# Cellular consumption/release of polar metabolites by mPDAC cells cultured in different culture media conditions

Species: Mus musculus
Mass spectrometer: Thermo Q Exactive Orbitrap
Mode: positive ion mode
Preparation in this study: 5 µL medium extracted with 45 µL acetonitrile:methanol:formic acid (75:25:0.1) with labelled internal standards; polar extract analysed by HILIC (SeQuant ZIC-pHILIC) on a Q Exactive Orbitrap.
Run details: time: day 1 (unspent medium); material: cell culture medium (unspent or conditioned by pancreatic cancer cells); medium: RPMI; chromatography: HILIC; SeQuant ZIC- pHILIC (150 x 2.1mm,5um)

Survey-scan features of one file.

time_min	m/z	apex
6.10	470.440	2.1e5
6.10	826.716	2.1e5
6.10	523.459	1.7e5
6.10	216.059	1.5e5
6.10	85.205	1.4e5
6.10	246.243	1.4e5
6.10	168.776	1.3e5
6.10	440.385	1.2e5
6.10	104.427	1.2e5
6.10	103.912	9.0e4
6.12	218.123	3.6e5
6.12	824.701	3.5e5
6.12	400.245	2.8e5
6.12	155.091	2.6e5
6.12	647.459	2.4e5
6.12	263.197	2.3e5
6.12	243.182	2.2e5
6.12	159.618	2.1e5
6.12	454.005	2.0e5
6.12	350.418	1.8e5
6.12	517.423	1.5e5
6.12	92.482	1.5e5
6.12	264.962	1.4e5
6.12	125.920	1.4e5
6.12	99.431	1.3e5
6.12	85.261	1.3e5
6.12	107.608	1.2e5
6.12	174.088	1.2e5
6.12	245.150	1.2e5
6.12	115.941	1.2e5
6.12	89.217	1.2e5
6.12	115.979	1.2e5
6.12	119.329	1.2e5
6.12	85.197	1.0e5
6.12	74.239	9.1e4
6.12	74.222	8.6e4
6.14	241.155	6.5e5
6.14	176.066	4.5e5
6.14	425.302	2.4e5
6.14	228.124	2.2e5
6.14	865.319	2.1e5
6.14	753.784	2.0e5
6.14	128.710	1.9e5
6.14	294.447	1.9e5
6.14	523.470	1.6e5
6.14	256.783	1.5e5
6.14	232.649	1.5e5
6.14	158.082	1.4e5
6.14	237.907	1.3e5
6.14	82.647	1.3e5
6.14	192.273	1.3e5
6.14	115.990	1.3e5
6.14	211.764	1.2e5
6.14	109.809	1.2e5
6.14	108.151	1.2e5
6.14	271.362	1.2e5
6.14	205.905	1.1e5
6.14	115.975	1.1e5
6.14	74.215	1.0e5
6.14	72.399	9.9e4
6.14	93.455	9.8e4
6.14	80.151	9.8e4
6.14	74.233	9.4e4
6.14	73.610	8.4e4
6.14	72.699	7.9e4
6.16	209.093	6.3e5
6.16	134.118	6.2e5
6.16	339.346	5.5e5
6.16	129.066	2.4e5
6.16	213.094	2.0e5
6.16	152.074	1.9e5
6.16	662.500	1.8e5
6.16	350.413	1.8e5
6.16	143.082	1.7e5
6.16	469.815	1.6e5
6.16	341.034	1.6e5
6.16	215.095	1.6e5
6.16	506.440	1.5e5
6.16	287.221	1.5e5
6.16	184.731	1.5e5
6.16	162.562	1.5e5
6.16	586.862	1.5e5
6.16	384.582	1.5e5
6.16	245.197	1.4e5
6.16	129.102	1.4e5
6.16	192.066	1.4e5
6.16	197.556	1.4e5
6.16	121.251	1.3e5
6.16	222.118	1.2e5
6.16	79.804	1.2e5
6.16	119.072	1.1e5
6.16	102.889	1.0e5
6.16	93.018	9.6e4
6.16	71.804	9.6e4
6.16	82.283	9.2e4
6.16	81.207	8.3e4
6.18	202.099	4.9e5
6.18	159.558	4.1e5
6.18	212.106	2.8e5
6.18	75.032	2.5e5
6.18	514.313	2.2e5
6.18	200.165	2.1e5
6.18	865.300	2.0e5
6.18	424.001	2.0e5
6.18	753.794	1.7e5
6.18	250.889	1.7e5
6.18	145.097	1.6e5
6.18	201.087	1.4e5
6.18	301.949	1.4e5
6.18	303.149	1.3e5
6.18	437.022	1.3e5
6.18	130.864	1.3e5
6.18	85.208	1.2e5
6.18	829.388	1.2e5
6.18	224.306	1.1e5
6.18	463.980	1.1e5
6.18	106.000	1.0e5
6.18	312.401	1.0e5
6.18	85.233	9.4e4
6.20	371.238	5.3e5
6.20	237.137	4.7e5
6.20	74.229	1.7e5
6.20	173.137	1.6e5
6.20	73.029	1.4e5
6.20	90.042	1.2e5
6.20	189.149	1.2e5
6.20	74.211	9.3e4
6.22	193.134	3.4e5
6.22	201.160	2.8e5
6.22	100.112	2.0e5
6.22	85.213	1.5e5
6.22	90.092	1.4e5
6.22	198.113	1.3e5
6.22	88.810	1.0e5
6.22	98.831	9.9e4
6.22	264.160	9.6e4
6.22	102.128	9.4e4
6.24	212.087	1.8e5
6.24	159.559	1.6e5
6.28	195.122	2.3e5
6.28	310.311	1.8e5
6.28	283.123	1.2e5
6.28	199.144	8.8e4
6.28	224.125	8.5e4
6.28	193.095	7.7e4
6.30	161.096	1.4e5
6.30	522.873	1.1e5
6.30	190.050	1.0e5
6.30	123.056	9.2e4
6.30	344.228	9.1e4
6.30	173.093	8.7e4
6.30	151.097	8.1e4
6.30	296.160	5.5e4
6.32	148.070	1.6e5
6.32	242.158	9.6e4
6.32	76.076	8.4e4
6.32	162.097	6.5e4
6.32	216.124	6.5e4
6.34	361.082	1.3e5
6.34	342.203	1.2e5
6.34	129.076	8.8e4
6.34	217.119	8.0e4
6.34	358.209	7.3e4
6.36	191.104	2.1e5
6.36	136.043	1.6e5
6.36	152.071	1.3e5
6.36	103.956	6.3e4
6.36	188.496	6.0e4
6.36	277.923	5.6e4
6.36	224.327	5.4e4
6.38	336.327	1.7e5
6.38	352.322	8.8e4
6.38	322.911	7.7e4
6.38	214.181	7.3e4
6.38	192.945	6.5e4
6.38	108.069	4.7e4
6.38	332.150	4.7e4
6.40	162.105	1.4e5
6.40	228.098	7.3e4
6.40	311.314	4.7e4
6.42	139.018	1.2e5
6.42	350.327	7.1e4
6.44	183.161	8.4e4
6.44	219.134	5.5e4
6.46	213.154	3.2e5
6.46	150.067	2.4e5
6.46	176.093	2.0e5
6.46	526.432	8.7e4
6.46	340.349	8.2e4
6.46	226.108	8.2e4
6.48	79.029	3.1e5
6.48	166.090	2.6e5
6.48	354.337	1.5e5
6.50	162.076	5.2e5
6.50	274.275	3.7e5
6.50	159.555	2.8e5
6.50	130.087	2.1e5
6.50	169.097	1.9e5
6.50	523.457	1.6e5
6.50	155.107	1.6e5
6.50	416.215	1.1e5
6.52	166.098	5.3e5
6.52	132.079	5.1e5
6.52	199.181	4.2e5
6.52	132.070	3.8e5
6.52	214.100	3.2e5
6.52	332.186	1.4e5
6.54	232.140	3.2e5
6.54	132.144	2.9e5
6.54	212.105	2.8e5
6.54	160.097	2.1e5
6.54	173.116	1.4e5
6.54	246.243	1.3e5
6.54	165.626	1.3e5
6.56	132.080	5.9e5
6.56	152.048	5.2e5
6.56	210.080	3.8e5
6.56	132.132	3.0e5
6.56	212.085	3.0e5
6.56	100.112	2.7e5
6.56	753.779	2.2e5
6.56	469.813	1.8e5
6.56	85.204	1.7e5
6.56	384.585	1.6e5
6.56	74.220	1.5e5
6.56	79.115	1.2e5
6.56	88.798	1.1e5
6.56	85.207	1.0e5
6.56	78.099	9.9e4
6.56	85.209	9.6e4
6.56	82.284	8.3e4
6.58	159.558	4.7e5
6.58	272.135	3.8e5
6.58	150.113	2.9e5
6.58	276.091	2.5e5
6.58	424.004	2.2e5
6.58	250.888	2.1e5
6.58	92.482	2.0e5
6.58	440.385	1.9e5
6.58	245.196	1.9e5
6.58	213.094	1.9e5
6.58	306.182	1.9e5
6.58	395.816	1.8e5
6.58	341.006	1.6e5
6.58	154.045	1.6e5
6.58	232.649	1.6e5
6.58	88.810	1.5e5
6.58	119.329	1.5e5
6.58	197.555	1.4e5
6.58	102.889	1.4e5
6.58	107.608	1.4e5
6.58	96.145	1.2e5
6.58	71.804	1.1e5
6.60	263.197	4.0e5
6.60	221.093	2.9e5
6.60	444.271	2.8e5
6.60	159.498	2.6e5
6.60	523.467	2.4e5
6.60	865.305	2.3e5
6.60	546.307	2.2e5
6.60	514.313	2.1e5
6.60	586.854	1.9e5
6.60	294.448	1.9e5
6.60	168.776	1.8e5
6.60	82.646	1.6e5
6.60	184.731	1.6e5
6.60	211.763	1.5e5
6.60	176.483	1.5e5
6.60	411.560	1.5e5
6.60	149.337	1.4e5
6.60	320.608	1.4e5
6.60	239.149	1.4e5
6.60	312.402	1.4e5
6.60	301.950	1.4e5
6.60	256.781	1.3e5
6.60	74.540	1.1e5
6.62	425.302	3.1e5
6.62	159.615	2.7e5
6.62	75.032	2.5e5
6.62	753.790	2.4e5
6.62	123.103	2.1e5
6.62	112.087	2.0e5
6.62	295.105	1.9e5
6.62	216.327	1.7e5
6.62	128.709	1.7e5
6.62	104.427	1.7e5
6.62	287.220	1.7e5
6.62	97.533	1.6e5
6.62	221.039	1.4e5
6.62	360.172	1.4e5
6.62	98.002	1.2e5
6.62	106.000	1.1e5
6.64	120.102	6.3e5
6.64	159.555	4.6e5
6.64	176.066	4.5e5
6.64	186.169	3.4e5
6.64	257.150	3.1e5
6.64	350.414	2.6e5
6.64	168.139	2.6e5
6.64	245.186	2.6e5
6.64	195.088	2.5e5
6.64	325.180	2.0e5
6.64	109.809	2.0e5
6.64	224.324	1.9e5
6.64	214.130	1.9e5
6.64	314.116	1.9e5
6.64	188.495	1.8e5
6.64	188.445	1.7e5
6.64	158.611	1.6e5
6.64	205.905	1.5e5
6.64	237.908	1.5e5
6.64	98.808	1.5e5
6.64	109.253	1.5e5
6.64	517.422	1.4e5
6.64	360.179	1.3e5
6.64	93.455	1.3e5
6.64	74.852	1.2e5
6.64	86.420	1.0e5
6.64	75.486	1.0e5
6.64	87.603	9.9e4
6.66	638.232	3.4e5
6.66	335.102	2.7e5
6.66	294.445	2.1e5
6.66	117.451	1.7e5
6.66	113.241	1.4e5
6.66	80.151	1.4e5
6.66	74.215	1.3e5
6.66	115.018	1.3e5
6.66	108.151	1.2e5
6.66	99.431	1.2e5
6.66	89.071	1.2e5
6.66	81.562	1.1e5
6.66	72.699	9.3e4
6.68	331.223	2.9e5
6.68	329.142	2.3e5
6.68	196.081	2.1e5
6.68	129.066	1.7e5
6.68	81.207	1.0e5
6.70	272.080	6.1e5
6.70	311.033	5.9e5
6.70	132.114	4.5e5
6.70	182.061	3.0e5
6.70	132.126	2.4e5
6.70	294.062	2.0e5
6.70	350.420	1.3e5
6.70	93.019	9.3e4
6.72	74.097	6.1e5
6.72	159.089	3.9e5
6.72	277.200	2.8e5
6.72	130.098	2.6e5
6.72	200.165	1.3e5
6.72	586.864	1.2e5
6.72	201.160	1.2e5
6.72	174.088	1.1e5
6.72	72.399	6.7e4
6.74	260.163	4.7e5
6.74	376.140	4.6e5
6.74	377.050	1.8e5
6.74	216.059	1.5e5
6.74	168.069	1.3e5
6.74	522.380	1.2e5
6.74	167.025	1.1e5
6.76	296.062	4.7e5
6.76	131.163	1.6e5
6.76	464.204	1.3e5
6.76	85.198	1.0e5
6.76	250.988	1.0e5
6.76	138.028	9.9e4
6.76	165.625	9.4e4
6.76	356.372	8.8e4
6.78	150.075	3.5e5
6.78	314.108	2.8e5
6.78	117.186	1.7e5
6.78	680.480	1.5e5
6.78	133.073	1.5e5
6.78	184.731	1.0e5
6.78	121.251	8.5e4
6.78	506.438	8.1e4
6.80	290.270	1.8e5
6.80	256.782	1.1e5
6.80	438.380	1.1e5
6.80	74.219	7.0e4
6.82	150.049	5.8e5
6.82	477.167	3.2e5
6.82	171.942	1.9e5
6.82	150.010	1.6e5
6.82	188.477	1.1e5
6.82	213.094	1.1e5
6.82	189.149	1.0e5
6.82	170.118	8.9e4
6.82	74.196	8.4e4
6.84	422.128	5.0e5
6.84	194.023	3.2e5
6.84	242.158	1.1e5
6.84	316.191	1.1e5
6.84	154.072	8.7e4
6.84	463.851	8.5e4
6.84	74.225	7.8e4
6.84	468.390	7.5e4
6.86	150.043	2.7e5
